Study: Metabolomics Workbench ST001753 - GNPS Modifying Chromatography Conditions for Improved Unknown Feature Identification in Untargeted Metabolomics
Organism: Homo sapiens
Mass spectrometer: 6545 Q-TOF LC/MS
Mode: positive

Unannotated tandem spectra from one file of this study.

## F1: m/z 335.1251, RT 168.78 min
335.1241	100
185.0708	18
137.0885	18
258.9909	17
57.0695	17
263.1952	16
92.0151	12
303.1431	10
127.0315	7
89.0568	4
303.1784	1

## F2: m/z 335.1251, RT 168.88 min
335.1223	100
57.0703	33
198.9736	25
166.8687	17
128.0688	15
303.1430	13
154.9831	11
318.1501	5
199.0132	2
199.0402	1
155.0128	1

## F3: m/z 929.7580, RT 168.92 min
929.7543	100
74.0971	22
631.5571	4
362.9236	3
794.7905	3
792.8223	2
816.9421	2
818.7418	2
72.0807	2
105.8949	2
630.4730	1
602.5240	1
598.0734	1
913.1401	1

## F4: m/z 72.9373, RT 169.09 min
45.0339	100
72.9376	76
44.0502	67
55.9352	55
42.0350	23
43.0534	19
41.0386	12
57.0347	8
58.0415	8
56.0509	6

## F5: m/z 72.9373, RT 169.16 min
72.9376	100
55.9350	92
43.0012	15
41.0380	11
43.0425	11
44.0498	11
43.0162	9
42.0334	7
56.3098	3

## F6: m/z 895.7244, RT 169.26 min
895.7156	100
303.2215	1
205.1912	1
247.1770	1
601.8259	1
759.6936	1

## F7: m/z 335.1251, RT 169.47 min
335.1249	100
196.8815	27
79.0549	21
90.9757	14
178.9284	13
222.9853	12
317.2389	5
169.8648	4
198.0698	4
79.0767	2
222.9643	1

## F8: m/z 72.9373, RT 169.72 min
72.9371	100
44.0494	52
55.9349	36
70.0646	20
41.0387	20
57.0515	16
42.0341	16
45.0341	15
41.0262	8
71.0680	5
46.0639	3
44.0757	2

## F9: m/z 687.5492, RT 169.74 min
687.5565	100
73.0465	32
64.9775	28
343.0109	25
346.9023	18
220.0678	17
278.8932	12
430.0841	9
619.5244	8
346.8714	7
457.8336	6
358.0603	6
400.9825	5
40.0547	5

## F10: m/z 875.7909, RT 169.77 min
875.7880	100
602.5213	84
576.5052	82
578.5201	74
575.5012	42
577.5164	42
601.5165	28
858.7585	11
603.5242	10
263.2364	8
604.5372	7
245.2223	6
264.2395	6
579.5305	6

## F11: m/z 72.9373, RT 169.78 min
55.9340	100
72.9368	40
45.0327	21
44.0502	20
43.0170	11
44.0122	7
45.0523	6

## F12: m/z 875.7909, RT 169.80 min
875.7881	100
602.5219	87
576.5067	81
578.5203	78
575.5025	43
577.5167	38
601.5170	31
603.5286	12
858.7642	11
579.5247	7
313.2721	6
263.2379	6
245.2250	4
604.5394	4

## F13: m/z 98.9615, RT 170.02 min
80.9725	100
62.9640	23
56.9642	15
70.9414	8
43.0557	6
81.0715	4

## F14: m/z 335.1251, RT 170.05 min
335.1257	100
83.0861	17
267.0973	16
88.9765	14
117.0375	11
275.2262	7
203.7783	7
68.9937	6
198.9088	6
256.8634	4
261.8968	2

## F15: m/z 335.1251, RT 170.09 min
335.1249	100
93.0704	27
181.9019	18
91.0528	18
88.9776	14
74.0973	14
46.0638	10
318.0921	8
303.1319	8
190.1327	7
87.9794	5
215.0851	3
258.9670	2
93.1143	2

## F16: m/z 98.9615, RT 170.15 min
80.9731	100
70.9424	21
68.0483	11

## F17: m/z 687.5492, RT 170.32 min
270.2466	100
373.8889	58
369.3427	52
367.3415	47
208.0246	47
639.0947	38
655.0294	30
431.8033	30
400.9042	29
484.1213	27
566.2119	24
278.8898	18
628.3558	14
461.1700	14

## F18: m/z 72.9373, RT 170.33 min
72.9374	100
45.0342	64
55.9350	58
46.0657	34
43.0193	23
42.0333	23
70.0650	22
44.0499	17
57.0544	17
41.0400	4

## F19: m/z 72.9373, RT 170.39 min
72.9376	100
55.9348	54
45.0331	35
44.0504	16
41.0386	8
45.0527	7
57.0580	6
44.0132	6
43.0182	5
42.0351	2

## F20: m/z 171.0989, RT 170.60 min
133.0735	100
53.9473	60
43.0191	41
96.9363	41
88.9071	35
111.9086	34
116.0563	28
93.9757	24
133.1267	4

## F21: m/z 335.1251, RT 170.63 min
335.1248	100
237.1271	27
121.0502	24
221.1798	15
303.1490	11
247.1242	7
163.1040	7
213.8291	6
117.9604	4

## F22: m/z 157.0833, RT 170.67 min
96.9384	100
52.9469	59
111.0970	39
68.9428	37
98.0614	29
56.9415	24
51.9408	14
83.0850	6
113.0693	5
94.9629	4

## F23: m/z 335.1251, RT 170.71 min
335.1223	100
289.1603	50
181.1573	48
228.9033	47
149.0193	25
46.0660	23
303.0276	21
91.0564	19
227.9024	18
64.9762	14
317.1601	13
275.2373	10

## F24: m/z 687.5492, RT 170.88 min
309.1328	100
287.1236	84
482.8095	76
464.8538	43
344.0097	40
159.9662	34
483.9059	29
629.5007	22
431.0767	19
425.8810	19
629.3644	17
369.2621	15
269.2022	13
200.9452	10

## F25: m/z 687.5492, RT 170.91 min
200.9461	100
74.0452	81
304.2317	55
158.9641	52
483.8724	50
100.1135	39
437.8075	34
431.0735	21
552.3576	16
605.4437	15
73.0460	12

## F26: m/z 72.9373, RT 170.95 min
72.9371	100
45.0339	60
55.9345	53
43.0180	28
44.0497	23
42.0342	22
44.0126	16
45.0528	11
45.4405	4
56.1135	3
43.0507	2

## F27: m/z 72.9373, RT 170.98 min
45.0337	100
72.9364	96
55.9344	83
44.0496	22
58.0656	19
41.0375	10
46.3259	5
45.2341	4

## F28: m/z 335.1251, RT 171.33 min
335.1234	100
80.9473	74
217.1319	69
167.8657	65
73.0255	56
226.8938	42
123.0174	39
303.2278	30
289.1308	25
64.9748	18
243.2470	14
214.8486	12
168.8859	9
274.9828	5

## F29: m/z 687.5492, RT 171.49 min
421.7456	100
280.8938	75
226.9549	59
273.1935	53
341.3039	37
398.8953	25
370.3489	22
64.9775	20
655.9727	15
670.1201	15
618.9515	12
269.1977	10
357.0666	10
554.0099	9

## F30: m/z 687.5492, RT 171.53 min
279.8956	100
90.9768	80
255.1896	74
370.8942	58
430.0786	56
319.2159	54
414.8607	52
551.8500	52
91.8945	45
456.8644	42
619.0462	29
296.0999	28
630.0308	27
352.1810	24
